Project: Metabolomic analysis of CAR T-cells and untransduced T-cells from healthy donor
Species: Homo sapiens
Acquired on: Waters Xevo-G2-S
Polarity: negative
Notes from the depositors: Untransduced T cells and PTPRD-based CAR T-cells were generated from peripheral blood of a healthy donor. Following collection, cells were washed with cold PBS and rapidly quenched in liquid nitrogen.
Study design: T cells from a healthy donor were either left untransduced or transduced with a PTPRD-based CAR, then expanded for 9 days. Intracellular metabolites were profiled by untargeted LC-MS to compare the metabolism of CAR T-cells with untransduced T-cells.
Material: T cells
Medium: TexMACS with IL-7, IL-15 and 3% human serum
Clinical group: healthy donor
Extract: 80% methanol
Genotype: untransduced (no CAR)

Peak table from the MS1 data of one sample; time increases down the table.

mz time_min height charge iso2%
484.063 1.97 2.8e5 1 5
506.045 1.97 5.7e4 1 -
174.962 2.02 3.3e5 1 2
304.923 2.02 1.9e5 - -
146.966 2.02 1.0e5 1 -
164.933 2.02 7.3e4 - -
365.146 2.05 5.8e4 1 -
245.121 2.13 4.8e4 1 -
267.104 2.13 3.9e4 - -
164.077 2.24 5.1e5 1 -
232.066 2.24 2.1e5 1 -
294.039 2.24 1.7e5 1 -
147.050 2.24 1.2e5 1 -
351.143 2.24 9.5e4 - -
413.116 2.24 7.5e4 - -
222.037 2.24 5.5e4 1 32
278.061 2.24 4.7e4 1 27
481.105 2.24 4.2e4 - -
558.917 2.32 5.4e4 - -
218.110 2.60 2.1e5 1 -
286.098 2.60 5.0e4 - -
203.089 2.99 5.3e5 1 -
271.078 2.99 2.3e5 1 -
333.051 2.99 7.9e4 - -
225.071 2.99 6.3e4 1 -
261.048 2.99 4.7e4 - -
287.044 2.99 4.2e4 - -
304.923 3.02 2.0e5 1 -
146.966 3.02 9.0e4 - -
164.933 3.02 7.6e4 - -
294.896 3.02 5.0e4 - -
434.885 3.02 4.1e4 - -
259.137 3.17 1.3e5 1 -
281.120 3.17 7.5e4 1 -
179.064 3.21 5.9e6 1 1
381.116 3.21 8.1e5 1 -
164.039 3.21 2.7e5 1 -
309.025 3.21 1.8e5 1 -
179.303 3.21 1.6e5 - -
421.057 3.21 8.6e4 1 47
443.088 3.21 6.3e4 - -
247.052 3.21 5.8e4 1 -
122.041 3.21 4.3e4 1 -
259.138 3.38 1.5e5 1 -
281.120 3.38 1.0e5 - -
746.307 3.47 4.8e4 1 9
190.060 3.52 9.2e4 1 6
304.923 4.02 1.9e5 1 -
164.933 4.02 7.4e4 - -
294.894 4.02 4.8e4 - -
434.885 4.02 3.9e4 - -
273.136 4.15 2.2e5 1 6
341.125 4.15 1.1e5 1 -
449.183 4.47 5.2e4 1 -
261.096 4.49 3.6e4 1 -
121.034 4.57 5.7e4 - -
192.073 4.73 4.5e4 - -
493.212 4.90 7.2e4 1 -
355.084 4.97 1.7e5 1 10
289.110 4.97 9.2e4 1 -
417.057 4.97 5.3e4 1 9
311.093 4.97 5.1e4 1 -
423.074 4.97 4.7e4 1 -
304.923 5.01 2.0e5 1 -
164.933 5.01 7.3e4 - -
311.177 5.01 6.4e4 - -
294.894 5.01 4.8e4 - -
434.886 5.01 3.9e4 - -
186.119 5.10 7.6e5 1 1
254.108 5.10 1.3e5 1 -
270.074 5.10 6.6e4 1 -
208.102 5.10 6.0e4 1 -
125.102 5.10 4.3e4 - -
213.971 5.24 4.4e5 1 11
537.239 5.29 6.1e4 1 -
202.115 5.53 1.1e5 1 -
173.087 5.56 5.8e4 1 -
195.070 5.56 4.0e4 1 -
581.266 5.67 4.3e4 1 -
434.174 5.79 4.6e4 - -
245.101 5.87 2.6e6 1 2
313.091 5.87 4.4e5 1 -
203.089 5.87 2.2e5 1 -
513.192 5.87 1.8e5 1 -
375.063 5.87 1.2e5 1 3
201.110 5.87 7.5e4 1 -
443.052 5.87 6.0e4 1 -
491.209 5.87 5.6e4 1 -
267.083 5.87 5.5e4 - -
581.181 5.87 5.2e4 1 -
381.080 5.87 5.1e4 - -
329.057 5.87 4.5e4 - -
625.294 5.99 3.8e4 - -
304.924 6.01 2.0e5 1 -
164.933 6.01 7.1e4 - -
311.178 6.01 6.6e4 - -
325.194 6.01 6.6e4 - -
434.887 6.01 4.1e4 - -
236.100 6.02 5.2e4 - -
635.369 6.23 3.8e4 - -
207.018 6.24 1.3e5 1 6
301.168 6.24 6.2e4 1 -
200.135 6.35 5.2e4 - -
307.122 6.38 7.2e4 1 8
375.111 6.38 6.2e4 1 -
168.995 6.47 5.5e4 - -
679.397 6.48 5.8e4 1 -
307.121 6.50 5.9e4 1 9
375.111 6.50 5.7e4 1 9
138.025 6.55 7.2e4 1 -
763.420 6.59 4.4e4 1 12
723.425 6.72 6.7e4 1 -
307.122 6.76 7.2e4 1 -
229.142 6.76 5.3e4 1 -
379.109 6.81 8.4e4 1 7
401.092 6.81 6.7e4 1 8
192.055 6.81 6.1e4 1 -
807.448 6.83 4.6e4 1 17
187.104 6.86 3.1e5 1 -
209.086 6.86 1.6e5 1 -
271.059 6.86 4.8e4 - -
125.102 6.86 3.9e4 1 -
767.452 6.95 6.2e4 1 10
304.924 7.01 1.9e5 1 -
164.933 7.01 7.2e4 - -
325.194 7.01 6.6e4 - -
311.178 7.01 6.3e4 1 -
294.895 7.01 4.8e4 - -
434.886 7.01 3.9e4 - -
369.230 7.03 7.5e4 1 -
851.474 7.04 4.3e4 1 15
811.479 7.16 5.6e4 1 12
895.503 7.23 3.8e4 1 14
855.507 7.37 4.3e4 1 13
360.250 7.42 5.7e4 1 -
183.011 7.51 2.3e5 1 1
214.151 7.52 3.1e5 1 -
282.140 7.52 4.6e4 - -
899.534 7.56 3.7e4 1 -
319.187 7.97 6.8e4 1 -
304.924 8.00 2.0e5 1 -
164.933 8.00 6.8e4 - -
325.195 8.00 6.4e4 1 -
339.210 8.00 3.9e4 - -
201.119 8.10 4.6e4 1 -
329.201 8.27 1.8e5 1 8
363.214 8.27 1.1e5 1 -
397.191 8.27 6.0e4 1 9
407.242 8.53 1.0e5 1 -
228.168 8.65 2.6e5 1 -
296.157 8.65 3.6e4 - -
451.270 8.77 8.0e4 1 -
227.002 8.79 8.1e4 1 -
183.011 8.79 5.7e4 - -
230.993 8.92 5.3e4 1 -
495.297 8.96 5.9e4 1 -
241.018 8.96 4.1e4 - -
526.182 8.97 1.1e5 1 10
304.924 9.00 2.0e5 1 -
164.933 9.00 7.0e4 - -
294.896 9.00 5.1e4 - -
339.212 9.00 4.1e4 1 -
434.886 9.00 4.0e4 - -
539.326 9.14 4.0e4 1 -
215.136 9.23 6.4e4 1 -
197.027 9.50 6.7e4 1 -
242.184 9.67 4.2e6 1 2
310.173 9.67 4.6e5 - -
264.167 9.67 3.1e5 - -
326.139 9.67 1.5e5 1 -
507.359 9.67 1.3e5 - -
225.157 9.67 9.0e4 1 -
378.161 9.67 6.3e4 - -
257.185 9.67 6.0e4 - -
394.130 9.67 5.4e4 1 -
342.112 9.67 4.1e4 - -
446.151 9.67 3.6e4 1 -
305.091 9.98 3.8e4 1 -
304.924 10.00 2.0e5 1 4
164.933 10.00 6.8e4 - -
294.896 10.00 5.1e4 - -
434.888 10.00 4.0e4 - -
236.103 10.03 5.1e4 - -
443.185 10.04 3.9e4 1 -
193.093 10.06 3.9e4 1 -
431.241 10.23 4.8e4 1 -
229.152 10.25 6.0e4 1 -
298.953 10.32 3.9e4 - -
209.162 10.51 2.1e5 1 -
321.142 10.51 8.6e4 1 -
253.153 10.51 7.9e4 1 -
445.202 10.57 4.9e4 1 -
256.200 10.64 4.8e4 - -
304.924 11.00 2.0e5 1 -
164.933 11.00 6.7e4 - -
315.192 11.02 6.1e4 - -
394.309 11.05 3.9e4 1 -
279.136 11.14 9.7e4 1 8
397.240 11.17 6.7e4 1 -
268.992 11.19 5.6e4 1 -
